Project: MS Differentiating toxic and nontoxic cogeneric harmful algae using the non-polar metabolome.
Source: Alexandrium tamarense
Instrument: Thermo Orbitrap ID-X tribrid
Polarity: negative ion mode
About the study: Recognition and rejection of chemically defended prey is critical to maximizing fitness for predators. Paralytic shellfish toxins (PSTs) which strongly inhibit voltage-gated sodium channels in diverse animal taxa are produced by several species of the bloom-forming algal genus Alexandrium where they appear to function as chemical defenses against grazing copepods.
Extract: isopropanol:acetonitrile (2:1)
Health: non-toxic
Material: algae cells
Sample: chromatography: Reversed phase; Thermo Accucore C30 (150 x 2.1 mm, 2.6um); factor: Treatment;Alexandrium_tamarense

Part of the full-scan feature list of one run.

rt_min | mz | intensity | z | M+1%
0.75 | 181.017 | 2.3e5 | - | -
0.75 | 284.925 | 2.2e5 | - | -
0.75 | 167.002 | 2.2e5 | - | -
0.75 | 274.896 | 2.0e5 | - | -
0.75 | 222.969 | 1.9e5 | - | -
0.75 | 480.863 | 1.9e5 | 1 | 41
0.75 | 403.089 | 1.8e5 | - | -
0.75 | 312.857 | 1.7e5 | - | -
0.75 | 310.860 | 1.6e5 | - | -
0.75 | 237.044 | 1.6e5 | - | -
0.75 | 235.842 | 1.5e5 | - | -
0.75 | 378.847 | 1.4e5 | - | -
0.75 | 380.844 | 1.4e5 | - | -
0.75 | 294.075 | 1.3e5 | - | -
0.75 | 208.906 | 1.3e5 | - | -
0.75 | 264.868 | 1.3e5 | - | -
0.75 | 290.957 | 1.2e5 | - | -
0.75 | 356.852 | 1.2e5 | - | -
0.75 | 324.823 | 1.2e5 | - | -
0.75 | 334.851 | 1.1e5 | - | -
0.75 | 201.951 | 1.1e5 | - | -
0.75 | 182.046 | 1.0e5 | - | -
0.75 | 268.862 | 9.9e4 | - | -
0.75 | 341.088 | 9.8e4 | - | -
0.75 | 314.854 | 9.4e4 | - | -
0.75 | 167.937 | 9.3e4 | - | -
0.75 | 209.013 | 9.1e4 | - | -
0.75 | 342.883 | 9.1e4 | - | -
0.75 | 241.012 | 8.9e4 | - | -
0.75 | 494.826 | 8.7e4 | - | -
0.75 | 152.973 | 7.9e4 | - | -
0.75 | 360.847 | 7.8e4 | - | -
0.75 | 295.874 | 7.7e4 | - | -
0.75 | 332.854 | 7.7e4 | - | -
0.75 | 232.911 | 7.5e4 | - | -
0.75 | 240.052 | 7.1e4 | - | -
0.76 | 398.905 | 3.0e5 | - | -
0.76 | 388.876 | 2.2e5 | 1 | 32
0.76 | 332.915 | 2.2e5 | - | -
0.76 | 408.934 | 2.1e5 | - | -
0.76 | 294.954 | 1.8e5 | - | -
0.76 | 243.099 | 1.8e5 | - | -
0.76 | 266.865 | 1.6e5 | - | -
0.76 | 212.940 | 1.5e5 | - | -
0.76 | 150.947 | 1.5e5 | - | -
0.76 | 164.986 | 1.5e5 | - | -
0.76 | 276.893 | 1.4e5 | - | -
0.76 | 434.869 | 1.3e5 | - | -
0.76 | 502.857 | 1.2e5 | - | -
0.76 | 449.082 | 1.1e5 | - | -
0.76 | 352.912 | 1.1e5 | - | -
0.76 | 514.884 | 1.0e5 | - | -
0.76 | 504.855 | 9.7e4 | - | -
0.76 | 159.905 | 8.0e4 | - | -
0.76 | 321.889 | 7.9e4 | - | -
0.76 | 558.878 | 7.7e4 | - | -
0.76 | 225.062 | 7.5e4 | - | -
0.76 | 305.903 | 7.2e4 | - | -
0.76 | 474.036 | 7.2e4 | - | -
0.77 | 512.886 | 1.6e5 | - | -
0.77 | 212.057 | 1.4e5 | - | -
0.77 | 173.436 | 1.4e5 | - | -
0.77 | 196.911 | 1.2e5 | - | -
0.77 | 448.893 | 1.2e5 | - | -
0.77 | 209.004 | 1.0e5 | - | -
0.77 | 212.006 | 9.1e4 | - | -
0.77 | 351.104 | 8.3e4 | - | -
0.77 | 265.931 | 8.2e4 | - | -
0.77 | 298.849 | 8.0e4 | - | -
0.78 | 327.120 | 2.1e5 | - | -
0.78 | 413.105 | 1.2e5 | - | -
0.78 | 163.002 | 1.0e5 | - | -
0.78 | 177.990 | 9.5e4 | - | -
0.78 | 192.959 | 9.5e4 | - | -
0.78 | 226.036 | 8.7e4 | - | -
0.78 | 331.115 | 7.9e4 | - | -
0.79 | 454.927 | 2.5e5 | 1 | 37
0.79 | 207.007 | 2.4e5 | - | -
0.79 | 159.982 | 2.3e5 | - | -
0.79 | 490.892 | 1.7e5 | - | -
0.79 | 226.997 | 7.7e4 | - | -
0.80 | 387.940 | 4.0e5 | - | -
0.80 | 296.078 | 2.5e5 | - | -
0.80 | 293.080 | 1.3e5 | - | -
0.80 | 264.052 | 1.1e5 | - | -
0.80 | 196.025 | 9.5e4 | - | -
0.80 | 193.916 | 9.4e4 | - | -
0.80 | 208.986 | 9.0e4 | - | -
0.80 | 308.054 | 7.7e4 | - | -
0.80 | 209.944 | 7.3e4 | - | -
0.81 | 379.116 | 4.0e5 | - | -
0.81 | 388.937 | 3.9e5 | 1 | 28
0.81 | 374.221 | 2.4e5 | - | -
0.81 | 502.918 | 1.4e5 | - | -
0.81 | 501.921 | 1.4e5 | - | -
0.81 | 365.101 | 1.2e5 | - | -
0.81 | 354.096 | 1.2e5 | - | -
0.81 | 349.106 | 1.1e5 | - | -
0.81 | 276.101 | 1.1e5 | - | -
0.81 | 344.059 | 1.1e5 | - | -
0.81 | 471.143 | 1.0e5 | - | -
0.81 | 376.218 | 9.6e4 | - | -
0.81 | 275.069 | 9.5e4 | - | -
0.81 | 276.073 | 8.7e4 | - | -
0.81 | 253.049 | 8.2e4 | - | -
0.81 | 323.035 | 8.0e4 | - | -
0.82 | 341.124 | 4.2e5 | 1 | 19
0.82 | 373.142 | 3.5e5 | - | -
0.82 | 220.098 | 3.0e5 | - | -
0.82 | 279.064 | 2.8e5 | - | -
0.82 | 391.153 | 2.6e5 | - | -
0.82 | 261.138 | 2.4e5 | - | -
0.82 | 307.096 | 2.2e5 | - | -
0.82 | 227.060 | 2.0e5 | - | -
0.82 | 485.196 | 2.0e5 | - | -
0.82 | 500.921 | 1.9e5 | - | -
0.82 | 403.117 | 1.7e5 | - | -
0.82 | 441.169 | 1.6e5 | - | -
0.82 | 473.195 | 1.4e5 | - | -
0.82 | 443.148 | 1.4e5 | - | -
0.82 | 375.158 | 1.4e5 | - | -
0.82 | 303.101 | 1.4e5 | - | -
0.82 | 415.117 | 1.2e5 | - | -
0.82 | 367.140 | 1.2e5 | - | -
0.82 | 451.138 | 1.2e5 | - | -
0.82 | 417.169 | 1.1e5 | - | -
0.82 | 765.326 | 1.1e5 | - | -
0.82 | 441.133 | 1.0e5 | - | -
0.82 | 427.153 | 1.0e5 | - | -
0.82 | 409.127 | 9.9e4 | - | -
0.82 | 327.100 | 9.9e4 | - | -
0.82 | 413.137 | 9.8e4 | - | -
0.82 | 291.065 | 9.7e4 | - | -
0.82 | 321.111 | 9.5e4 | - | -
0.82 | 385.106 | 9.1e4 | - | -
0.82 | 503.170 | 8.9e4 | - | -
0.82 | 179.056 | 7.5e4 | - | -
0.82 | 535.196 | 7.4e4 | - | -
0.82 | 173.030 | 3.4e5 | - | -
0.82 | 471.180 | 3.3e5 | 1 | 33
0.82 | 361.142 | 2.6e5 | - | -
0.82 | 415.138 | 2.5e5 | - | -
0.82 | 501.191 | 2.4e5 | 1 | 35
0.82 | 433.164 | 2.0e5 | - | -
0.82 | 517.186 | 2.0e5 | - | -
0.82 | 393.132 | 2.0e5 | - | -
0.82 | 387.122 | 1.8e5 | - | -
0.82 | 437.114 | 1.7e5 | - | -
0.82 | 377.160 | 1.6e5 | - | -
0.82 | 253.109 | 1.6e5 | - | -
0.82 | 361.106 | 1.5e5 | - | -
0.82 | 375.121 | 1.5e5 | - | -
0.82 | 399.122 | 1.4e5 | - | -
0.82 | 329.012 | 1.4e5 | - | -
0.82 | 281.062 | 1.4e5 | - | -
0.82 | 439.153 | 1.4e5 | - | -
0.82 | 381.113 | 1.3e5 | - | -
0.82 | 466.186 | 1.2e5 | - | -
0.82 | 331.009 | 1.2e5 | - | -
0.82 | 289.085 | 1.2e5 | - | -
0.82 | 391.116 | 1.2e5 | - | -
0.82 | 419.171 | 1.2e5 | - | -
0.82 | 345.111 | 1.2e5 | - | -
0.82 | 433.127 | 1.1e5 | - | -
0.82 | 425.159 | 1.1e5 | - | -
0.82 | 365.137 | 1.1e5 | - | -
0.82 | 455.148 | 1.1e5 | - | -
0.82 | 405.088 | 1.0e5 | - | -
0.82 | 192.067 | 1.0e5 | - | -
0.82 | 443.166 | 1.0e5 | - | -
0.82 | 393.150 | 1.0e5 | - | -
0.82 | 335.127 | 9.6e4 | - | -
0.82 | 345.147 | 9.3e4 | - | -
0.82 | 321.134 | 9.0e4 | - | -
0.82 | 315.100 | 8.8e4 | - | -
0.82 | 363.139 | 8.6e4 | - | -
0.82 | 409.164 | 8.5e4 | - | -
0.82 | 277.085 | 7.7e4 | - | -
0.82 | 154.869 | 7.5e4 | - | -
0.82 | 155.071 | 7.4e4 | - | -
0.82 | 493.141 | 7.1e4 | - | -
0.83 | 483.180 | 2.9e5 | 1 | 37
0.83 | 415.153 | 2.6e5 | - | -
0.83 | 421.127 | 2.4e5 | - | -
0.83 | 489.191 | 2.1e5 | - | -
0.83 | 363.121 | 2.0e5 | - | -
0.83 | 333.111 | 2.0e5 | - | -
0.83 | 747.315 | 1.9e5 | 1 | 44
0.83 | 313.130 | 1.8e5 | - | -
0.83 | 731.320 | 1.8e5 | 1 | 57
0.83 | 407.112 | 1.8e5 | - | -
0.83 | 361.165 | 1.7e5 | - | -
0.83 | 173.435 | 1.6e5 | - | -
0.83 | 405.169 | 1.6e5 | - | -
0.83 | 373.124 | 1.6e5 | - | -
0.83 | 347.126 | 1.6e5 | - | -
0.83 | 459.180 | 1.5e5 | - | -
0.83 | 407.103 | 1.5e5 | - | -
0.83 | 369.111 | 1.3e5 | - | -
0.83 | 351.121 | 1.2e5 | - | -
0.83 | 523.152 | 1.2e5 | - | -
0.83 | 379.153 | 1.2e5 | - | -
0.83 | 317.116 | 1.2e5 | - | -
0.83 | 375.139 | 1.1e5 | - | -
0.83 | 425.114 | 1.1e5 | - | -
0.83 | 449.159 | 1.1e5 | - | -
0.83 | 519.201 | 1.1e5 | - | -
0.83 | 407.184 | 1.0e5 | - | -
0.83 | 423.158 | 1.0e5 | - | -
0.83 | 475.130 | 9.8e4 | - | -
0.83 | 727.334 | 9.4e4 | - | -
0.83 | 749.331 | 9.3e4 | - | -
0.83 | 513.191 | 8.8e4 | - | -
0.83 | 477.146 | 8.7e4 | - | -
0.83 | 441.213 | 8.3e4 | - | -
0.83 | 415.143 | 8.2e4 | - | -
0.83 | 377.119 | 7.9e4 | - | -
0.83 | 373.179 | 7.8e4 | - | -
0.83 | 387.139 | 7.4e4 | - | -
0.84 | 387.158 | 3.7e5 | 1 | 22
0.84 | 431.148 | 3.5e5 | 1 | 32
0.84 | 757.344 | 3.2e5 | 1 | 45
0.84 | 343.139 | 2.8e5 | - | -
0.84 | 335.150 | 2.8e5 | - | -
0.84 | 425.174 | 2.5e5 | - | -
0.84 | 419.148 | 2.5e5 | - | -
0.84 | 353.160 | 2.4e5 | - | -
0.84 | 423.143 | 2.4e5 | - | -
0.84 | 457.164 | 2.4e5 | 1 | 31
0.84 | 723.503 | 2.3e5 | 1 | 55
0.84 | 309.135 | 2.2e5 | - | -
0.84 | 355.131 | 2.2e5 | - | -
0.84 | 385.142 | 2.2e5 | - | -
0.84 | 381.155 | 2.0e5 | - | -
0.84 | 343.131 | 2.0e5 | - | -
0.84 | 279.124 | 2.0e5 | - | -
0.84 | 352.140 | 2.0e5 | - | -
0.84 | 291.124 | 1.9e5 | - | -
0.84 | 407.148 | 1.9e5 | - | -
0.84 | 355.140 | 1.8e5 | - | -
0.84 | 347.150 | 1.8e5 | - | -
0.84 | 487.175 | 1.7e5 | - | -
0.84 | 491.162 | 1.6e5 | - | -
0.84 | 525.168 | 1.6e5 | - | -
0.84 | 393.155 | 1.6e5 | - | -
0.84 | 343.116 | 1.6e5 | - | -
0.84 | 499.175 | 1.5e5 | - | -
0.84 | 241.108 | 1.5e5 | - | -
0.84 | 435.143 | 1.5e5 | - | -
0.84 | 325.085 | 1.5e5 | - | -
0.84 | 165.022 | 1.5e5 | - | -
0.84 | 221.118 | 1.4e5 | - | -
0.84 | 493.186 | 1.4e5 | - | -
0.84 | 509.172 | 1.3e5 | - | -
0.84 | 427.190 | 1.3e5 | - | -
0.84 | 461.159 | 1.3e5 | - | -
0.84 | 487.211 | 1.3e5 | - | -
0.84 | 399.158 | 1.3e5 | - | -
0.84 | 515.170 | 1.3e5 | - | -
0.84 | 543.134 | 1.3e5 | - | -
0.84 | 757.381 | 1.3e5 | - | -
0.84 | 461.151 | 1.3e5 | - | -
0.84 | 527.165 | 1.3e5 | - | -
0.84 | 763.310 | 1.2e5 | - | -
0.84 | 403.134 | 1.2e5 | - | -
0.84 | 497.335 | 1.2e5 | - | -
0.84 | 393.168 | 1.2e5 | - | -
0.84 | 411.166 | 1.2e5 | - | -
0.84 | 349.142 | 1.2e5 | - | -
0.84 | 603.266 | 1.2e5 | - | -
0.84 | 353.137 | 1.2e5 | - | -
0.84 | 417.150 | 1.2e5 | - | -
0.84 | 369.155 | 1.2e5 | - | -
0.84 | 352.995 | 1.2e5 | - | -
0.84 | 663.354 | 1.1e5 | - | -
0.84 | 463.175 | 1.1e5 | - | -
0.84 | 469.164 | 1.1e5 | - | -
0.84 | 475.211 | 1.1e5 | - | -
0.84 | 493.209 | 1.1e5 | - | -
0.84 | 779.305 | 1.1e5 | - | -
0.84 | 433.200 | 1.1e5 | - | -
0.84 | 243.756 | 1.1e5 | - | -
0.84 | 379.140 | 1.1e5 | - | -
0.84 | 249.114 | 1.1e5 | - | -
0.84 | 251.129 | 1.1e5 | - | -
0.84 | 483.216 | 1.0e5 | - | -
0.84 | 345.170 | 1.0e5 | - | -
0.84 | 317.139 | 1.0e5 | - | -
0.84 | 435.099 | 1.0e5 | - | -
0.84 | 409.119 | 9.9e4 | - | -
0.84 | 949.671 | 9.8e4 | - | -
0.84 | 577.242 | 9.8e4 | - | -
0.84 | 507.201 | 9.6e4 | - | -
0.84 | 187.083 | 9.6e4 | - | -
0.84 | 505.186 | 9.5e4 | - | -
0.84 | 407.085 | 9.4e4 | - | -
0.84 | 459.112 | 9.3e4 | - | -
0.84 | 423.166 | 9.3e4 | - | -
0.84 | 213.113 | 9.2e4 | - | -
0.84 | 372.130 | 9.0e4 | - | -
0.84 | 519.157 | 8.9e4 | - | -
0.84 | 349.129 | 8.8e4 | - | -
0.84 | 499.211 | 8.7e4 | - | -
0.84 | 485.159 | 8.7e4 | - | -
0.84 | 437.159 | 8.0e4 | - | -
0.84 | 333.092 | 7.7e4 | - | -
0.85 | 507.157 | 4.0e5 | 1 | 33
0.85 | 385.166 | 2.8e5 | 1 | 32
0.85 | 421.164 | 2.2e5 | - | -
0.85 | 483.149 | 2.1e5 | - | -
0.85 | 759.360 | 2.1e5 | 1 | 54
0.85 | 351.145 | 2.1e5 | - | -
0.85 | 467.154 | 2.0e5 | - | -
0.85 | 323.150 | 2.0e5 | - | -
0.85 | 715.325 | 1.9e5 | 1 | 42
0.85 | 445.164 | 1.8e5 | - | -
0.85 | 287.114 | 1.8e5 | - | -
0.85 | 439.130 | 1.6e5 | - | -
0.85 | 377.137 | 1.6e5 | - | -
0.85 | 307.119 | 1.5e5 | - | -
0.85 | 417.132 | 1.5e5 | - | -
0.85 | 187.098 | 1.5e5 | - | -
0.85 | 475.175 | 1.5e5 | - | -
0.85 | 443.185 | 1.3e5 | - | -
0.85 | 379.176 | 1.3e5 | - | -
0.85 | 545.131 | 1.3e5 | - | -
0.85 | 333.134 | 1.3e5 | - | -
0.85 | 503.206 | 1.3e5 | - | -
0.85 | 447.180 | 1.3e5 | - | -
0.85 | 409.101 | 1.3e5 | - | -
0.85 | 777.326 | 1.2e5 | - | -
0.85 | 421.119 | 1.2e5 | - | -
0.85 | 493.159 | 1.2e5 | - | -
0.85 | 473.159 | 1.1e5 | - | -
0.85 | 407.171 | 9.8e4 | - | -
0.85 | 435.180 | 9.8e4 | - | -
0.85 | 371.163 | 9.2e4 | - | -
0.85 | 467.193 | 8.8e4 | - | -
0.85 | 461.195 | 8.5e4 | - | -
0.85 | 199.098 | 8.5e4 | - | -
0.85 | 165.056 | 8.4e4 | - | -
0.85 | 695.344 | 8.3e4 | - | -
0.85 | 211.098 | 8.2e4 | - | -
0.85 | 317.124 | 8.1e4 | - | -
0.85 | 281.140 | 7.8e4 | - | -
0.85 | 299.114 | 7.8e4 | - | -
0.86 | 205.840 | 4.0e5 | - | -
0.86 | 243.124 | 2.6e5 | - | -
0.86 | 401.137 | 2.6e5 | - | -
0.86 | 455.185 | 2.5e5 | 1 | 27
0.86 | 255.823 | 2.0e5 | - | -
0.86 | 357.155 | 1.5e5 | - | -
0.86 | 477.191 | 1.4e5 | - | -
0.86 | 349.165 | 1.4e5 | - | -
0.86 | 453.190 | 1.4e5 | - | -
0.86 | 509.165 | 1.3e5 | - | -
0.86 | 246.960 | 1.2e5 | - | -
0.86 | 416.156 | 1.2e5 | - | -
0.86 | 359.163 | 1.2e5 | - | -
0.86 | 225.113 | 1.1e5 | - | -
0.86 | 291.101 | 1.1e5 | - | -
0.86 | 333.171 | 1.0e5 | - | -
0.86 | 447.143 | 1.0e5 | - | -
0.86 | 337.129 | 9.6e4 | - | -
0.86 | 463.234 | 9.4e4 | - | -
0.86 | 463.211 | 9.3e4 | - | -
0.86 | 409.179 | 9.1e4 | - | -
0.86 | 481.185 | 7.9e4 | - | -
0.87 | 311.150 | 3.4e5 | - | -
0.87 | 435.203 | 2.4e5 | - | -
0.87 | 337.166 | 2.2e5 | - | -
0.87 | 405.192 | 2.2e5 | - | -
0.87 | 229.091 | 2.0e5 | - | -
0.87 | 365.160 | 1.9e5 | - | -
0.87 | 481.209 | 1.9e5 | - | -
0.87 | 195.103 | 1.9e5 | - | -
0.87 | 381.132 | 1.9e5 | - | -
0.87 | 429.169 | 1.8e5 | - | -
0.87 | 311.114 | 1.7e5 | - | -
0.87 | 335.114 | 1.7e5 | - | -
0.87 | 237.114 | 1.6e5 | - | -
0.87 | 363.145 | 1.6e5 | - | -
0.87 | 465.214 | 1.5e5 | - | -
0.87 | 427.171 | 1.5e5 | - | -
0.87 | 389.174 | 1.5e5 | - | -
0.87 | 371.171 | 1.5e5 | - | -
0.87 | 773.339 | 1.4e5 | 1 | 60
0.87 | 301.085 | 1.4e5 | - | -
0.87 | 307.155 | 1.4e5 | - | -
0.87 | 341.160 | 1.4e5 | - | -
0.87 | 423.135 | 1.3e5 | - | -
0.87 | 169.087 | 1.3e5 | - | -
0.87 | 209.085 | 1.3e5 | - | -
0.87 | 386.103 | 1.3e5 | - | -
0.87 | 739.334 | 1.3e5 | - | -
0.87 | 403.176 | 1.2e5 | - | -
0.87 | 535.152 | 1.2e5 | - | -
0.87 | 409.187 | 1.2e5 | - | -
0.87 | 469.201 | 1.2e5 | - | -
0.87 | 425.132 | 1.2e5 | - | -
